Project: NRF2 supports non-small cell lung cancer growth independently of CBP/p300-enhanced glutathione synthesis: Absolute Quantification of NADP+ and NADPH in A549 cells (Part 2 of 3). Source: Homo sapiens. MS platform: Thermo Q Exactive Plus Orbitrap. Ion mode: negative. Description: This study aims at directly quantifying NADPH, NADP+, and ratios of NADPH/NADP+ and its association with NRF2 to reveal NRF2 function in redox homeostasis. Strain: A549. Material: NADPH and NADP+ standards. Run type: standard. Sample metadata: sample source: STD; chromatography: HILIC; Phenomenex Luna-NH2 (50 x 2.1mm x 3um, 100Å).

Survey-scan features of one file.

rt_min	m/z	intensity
0.70	135.046	1.3e5
0.70	66.010	1.1e5
0.70	205.051	8.9e4
0.70	231.019	6.8e4
0.70	480.957	6.2e4
0.70	285.994	6.1e4
0.70	143.072	5.6e4
0.70	714.933	5.1e4
0.70	181.051	4.9e4
0.70	173.046	4.9e4
0.70	568.948	4.6e4
0.70	155.021	4.0e4
0.70	201.979	3.9e4
0.70	344.999	3.6e4
0.70	636.975	3.3e4
0.70	110.025	3.1e4
0.71	83.025	9.3e5
0.71	73.030	6.8e5
0.71	158.046	1.5e5
0.71	301.011	9.8e4
0.71	204.992	8.6e4
0.71	209.046	6.6e4
0.71	204.983	6.1e4
0.71	478.986	5.7e4
0.71	103.040	5.4e4
0.71	151.040	5.2e4
0.71	156.064	4.7e4
0.71	153.020	4.6e4
0.71	554.971	4.3e4
0.71	161.025	4.0e4
0.71	559.951	3.9e4
0.71	102.056	3.8e4
0.71	632.930	3.4e4
0.71	129.020	3.4e4
0.71	364.969	3.2e4
0.71	744.912	3.1e4
0.71	660.937	2.7e4
0.71	638.947	1.0e5
0.71	107.051	4.0e4
0.72	63.993	7.6e4
0.72	184.010	7.0e4
0.72	128.036	6.4e4
0.72	133.051	5.8e4
0.72	159.066	3.9e4
0.72	137.011	3.5e4
0.72	615.988	3.5e4
0.72	66.012	3.4e4
0.72	304.141	3.1e4
0.72	96.009	2.9e4
0.72	172.081	4.8e5
0.72	720.949	9.2e4
0.72	524.984	5.7e4
0.72	277.131	4.1e4
0.72	612.934	3.4e4
0.73	621.002	2.0e5
0.73	147.066	4.6e4
0.73	186.113	4.2e4
0.73	203.030	3.8e4
0.73	703.005	3.7e4
0.73	129.006	3.6e4
0.73	210.062	3.4e4
0.73	207.013	3.3e4
0.73	659.899	2.9e4
0.73	662.909	2.7e4
0.73	210.008	5.8e4
0.73	802.952	5.2e4
0.73	72.993	3.2e4
0.73	153.056	2.7e4
0.74	143.035	3.4e4
0.74	236.953	3.3e4
0.74	98.972	3.3e4
0.74	136.999	3.1e4
0.74	83.025	7.2e5
0.74	192.959	8.2e4
0.74	603.961	5.7e4
0.74	110.976	5.3e4
0.74	110.958	4.9e4
0.74	217.033	3.5e4
0.74	164.036	3.1e4
0.74	159.093	3.0e4
0.75	644.963	1.5e5
0.75	213.056	1.1e5
0.75	172.105	4.9e4
0.75	696.988	4.5e4
0.75	539.323	3.0e4
0.75	122.033	2.7e4
0.75	248.080	4.8e4
0.75	311.100	3.0e4
0.76	305.082	2.4e5
0.76	235.954	1.7e5
0.76	137.025	5.4e4
0.76	565.968	4.0e4
0.76	217.072	2.7e4
0.76	102.056	3.3e4
0.76	156.005	2.7e4
0.77	156.051	5.1e4
0.77	187.061	2.8e4
0.78	71.014	4.5e4
0.78	653.936	3.2e4
0.78	111.045	3.1e4
0.78	531.000	3.0e4
0.78	236.166	2.7e4
0.78	138.020	4.8e4
0.78	647.919	3.5e4
0.78	808.969	3.4e4
0.78	213.964	3.0e4
0.78	217.108	2.9e4
0.78	75.009	2.6e4
0.79	172.082	5.3e5
0.79	157.054	6.7e4
0.79	156.052	4.5e4
0.79	146.966	4.3e4
0.79	574.941	3.7e4
0.79	645.967	3.0e4
0.79	149.046	3.0e4
0.80	194.082	2.9e4
0.80	313.931	6.1e4
0.80	188.036	5.1e4
0.80	200.110	4.2e4
0.80	257.070	3.5e4
0.80	419.281	2.9e4
0.80	142.017	2.8e4
0.81	118.970	3.3e4
0.81	612.934	2.6e4
0.81	306.085	5.2e4
0.81	216.974	3.4e4
0.81	141.002	2.7e4
0.82	172.081	5.3e5
0.82	627.019	7.7e4
0.82	726.966	7.1e4
0.82	732.984	4.2e4
0.82	203.029	2.9e4
0.82	744.912	2.8e4
0.82	82.954	5.2e5
0.82	84.951	2.0e5
0.82	119.035	4.9e4
0.82	674.940	3.2e4
0.82	140.999	2.8e4
0.83	76.970	3.3e5
0.83	156.063	5.8e4
0.83	556.944	3.5e4
0.83	161.072	2.7e4
0.83	274.060	4.7e4
0.83	128.010	2.8e4
0.84	288.909	4.2e4
0.84	615.943	4.1e4
0.84	512.331	3.4e4
0.84	480.957	3.0e4
0.84	250.145	3.0e4
0.85	282.252	3.0e4
0.86	73.030	6.1e5
0.86	387.027	1.0e5
0.86	172.104	7.2e4
0.86	600.953	3.9e4
0.86	216.970	3.4e4
0.86	630.930	3.0e4
0.87	155.947	6.6e5
0.87	214.969	3.9e4
0.87	249.038	2.8e4
0.87	236.185	4.6e4
0.87	225.024	3.8e4
0.87	580.957	2.9e4
0.88	94.981	8.5e5
0.88	172.081	5.2e5
0.88	176.895	9.9e4
0.88	216.983	5.0e4
0.88	217.026	4.5e4
0.88	213.186	2.8e4
0.88	155.947	6.3e5
0.88	132.982	5.9e5
0.88	155.002	2.2e5
0.88	285.271	4.6e4
0.88	77.970	2.6e4
0.89	141.030	5.2e4
0.89	668.925	3.1e4
0.89	310.956	2.8e4
0.90	64.007	9.3e4
0.90	172.081	5.1e5
0.90	157.054	9.5e4
0.90	574.994	5.9e4
0.90	469.029	5.3e4
0.90	141.033	4.8e4
0.90	252.151	4.0e4
0.90	546.019	3.9e4
0.90	216.973	3.6e4
0.90	551.938	2.6e4
0.91	76.970	3.1e5
0.91	229.050	9.0e4
0.91	169.977	3.6e4
0.91	217.036	3.6e4
0.91	674.941	3.2e4
0.91	485.313	3.1e4
0.91	286.104	3.0e4
0.91	365.267	3.0e4
0.91	211.065	3.0e4
0.91	650.981	9.2e4
0.91	427.019	8.3e4
0.91	536.948	2.9e4
0.91	269.213	2.8e4
0.91	161.046	2.6e4
0.92	133.078	3.5e4
0.92	74.033	3.1e4
0.92	155.947	6.6e5
0.92	269.248	4.4e4
0.92	215.995	3.1e4
0.93	141.012	4.1e5
0.93	233.978	1.5e5
0.93	492.991	8.1e4
0.93	98.025	2.6e4
0.94	138.934	4.1e4
0.94	337.237	3.8e4
0.94	600.955	3.2e4
0.94	294.180	3.0e4
0.94	340.204	2.8e4
0.94	76.970	3.1e5
0.94	87.045	4.5e4
0.94	468.286	3.9e4
0.94	237.150	3.5e4
0.95	82.954	4.5e5
0.95	196.903	3.9e4
0.95	95.025	2.7e4
0.95	537.344	3.9e4
0.95	559.952	3.4e4
0.95	580.957	3.2e4
0.95	159.893	2.6e4
0.96	132.982	6.3e5
0.96	297.243	4.2e4
0.96	213.150	3.2e4
0.96	174.112	3.2e4
0.96	556.945	4.8e4
0.96	615.944	3.0e4
0.96	138.020	3.0e4
0.96	306.027	2.8e4
0.96	126.997	2.8e4
0.96	531.000	2.8e4
0.97	135.971	9.6e5
0.97	73.030	5.8e5
0.97	272.883	9.9e4
0.97	216.986	8.0e4
0.97	254.167	5.1e4
0.97	141.033	4.0e4
0.97	76.970	3.3e5
0.97	172.071	5.6e4
0.97	129.031	4.5e4
0.97	577.950	3.4e4
0.97	172.137	2.9e4
0.97	654.892	2.6e4
0.98	624.915	2.8e4
0.99	410.988	1.4e5
0.99	236.992	9.8e4
0.99	119.017	4.9e4
0.99	172.064	4.4e4
0.99	216.971	2.6e4
0.99	311.169	2.7e5
0.99	193.054	1.5e5
0.99	345.016	1.0e5
0.99	690.973	3.5e4
0.99	132.996	3.3e4
0.99	302.170	3.1e4
0.99	419.281	3.0e4
0.99	203.030	2.8e4
0.99	173.082	2.6e4
1.00	603.961	3.8e4
1.00	157.994	3.2e4
1.00	214.145	3.1e4
1.00	174.059	3.8e4
1.00	315.254	2.6e4
1.01	155.947	7.9e5
1.01	200.110	4.3e4
1.01	211.065	3.5e4
1.01	168.016	3.3e4
1.01	272.090	2.8e4
1.01	633.939	2.6e4
1.02	172.081	5.1e5
1.02	99.926	1.4e5
1.02	330.947	3.6e4
1.02	253.217	3.5e4
1.02	66.012	3.5e4
1.02	216.974	3.5e4
1.02	217.034	3.4e4
1.02	132.982	6.1e5
1.02	141.013	3.7e5
1.02	241.217	4.8e4
1.02	285.047	3.9e4
1.02	668.924	3.2e4
1.03	297.153	1.3e5
1.03	253.075	3.8e4
1.03	612.934	3.2e4
1.03	559.953	2.6e4
1.03	73.030	6.0e5
1.03	76.970	3.5e5
1.03	527.323	3.0e4
1.03	627.923	2.8e4
1.04	135.971	1.1e6
1.04	141.012	4.1e5
1.04	155.002	2.0e5
1.04	250.145	3.8e4
1.04	273.883	3.5e4
1.04	600.954	2.8e4
1.04	156.002	2.8e4
1.04	155.033	3.0e4
1.05	94.981	9.5e5
1.05	270.926	1.1e5
1.05	261.186	4.9e4
1.05	135.021	3.1e4
1.05	172.081	5.1e5
1.05	339.200	1.0e5
1.05	368.977	5.9e4
1.05	156.063	4.8e4
1.05	216.983	4.7e4
1.05	221.155	4.1e4
1.05	608.970	4.1e4
1.05	509.022	4.0e4
1.05	265.075	3.9e4
1.05	336.899	3.5e4
1.05	352.929	2.6e4
1.05	630.930	2.6e4
1.06	526.966	4.3e4
1.06	199.107	4.3e4
1.06	578.991	3.9e4
1.06	485.312	3.4e4
1.06	217.995	3.2e4
1.06	203.029	2.6e4
1.06	155.002	2.1e5
1.06	286.081	4.5e4
1.06	236.166	3.4e4
1.06	144.025	2.6e4
1.06	322.968	2.6e4
1.07	135.972	9.8e5
1.07	141.025	2.7e5
1.07	213.056	2.6e5
1.07	154.941	6.9e4
1.07	115.031	5.3e4
1.07	229.154	3.9e4
1.07	239.067	3.8e4
1.07	585.008	3.7e4
1.07	286.104	3.6e4
1.07	142.018	3.3e4
1.07	137.025	2.6e4
1.07	246.981	1.3e5
1.07	172.101	1.1e5
1.07	494.302	4.5e4
1.07	257.046	3.5e4
1.07	66.011	3.4e4
1.07	143.992	2.6e4
1.08	142.996	7.6e4
1.08	95.981	5.7e4
1.08	216.970	3.0e4
1.09	181.010	6.3e5
1.09	99.007	3.7e5
1.09	263.013	1.6e5
1.09	156.069	2.8e4
1.10	176.929	6.8e4
1.10	143.108	4.2e4
1.10	209.155	4.2e4
1.10	248.080	3.6e4
1.10	336.964	3.5e4
1.10	112.986	3.9e5
1.10	185.118	2.7e4
1.10	208.073	2.6e4
1.11	254.961	1.4e5
1.11	450.980	6.2e4
1.11	156.051	5.0e4
1.11	78.966	4.2e4
1.11	559.952	3.0e4
1.11	539.955	2.8e4
1.11	103.040	2.8e4
1.11	217.027	2.6e4
1.11	94.981	9.5e5
1.11	183.993	4.9e5
1.11	325.184	2.1e5
1.11	256.996	2.1e5
1.11	338.999	1.1e5
1.11	265.996	7.9e4
1.11	312.172	5.1e4
1.11	265.148	4.9e4
1.11	214.059	4.7e4
1.11	252.970	4.4e4
1.11	150.983	4.0e4
1.11	182.013	3.4e4
1.11	217.036	3.2e4
1.11	141.002	3.1e4
1.11	310.956	3.0e4
1.11	376.998	2.6e4
1.12	76.970	3.6e5
1.12	512.331	4.1e4
1.12	674.941	3.9e4
1.12	618.951	3.5e4
1.12	589.930	3.4e4
1.12	269.213	3.2e4
1.12	485.312	2.9e4
1.12	141.035	2.8e4
1.12	580.957	2.8e4
1.12	98.972	4.2e4
1.13	132.982	6.6e5
1.13	157.054	9.5e4
1.13	200.110	4.9e4
1.13	269.013	3.1e4
1.13	159.093	3.0e4
1.13	137.025	2.9e4
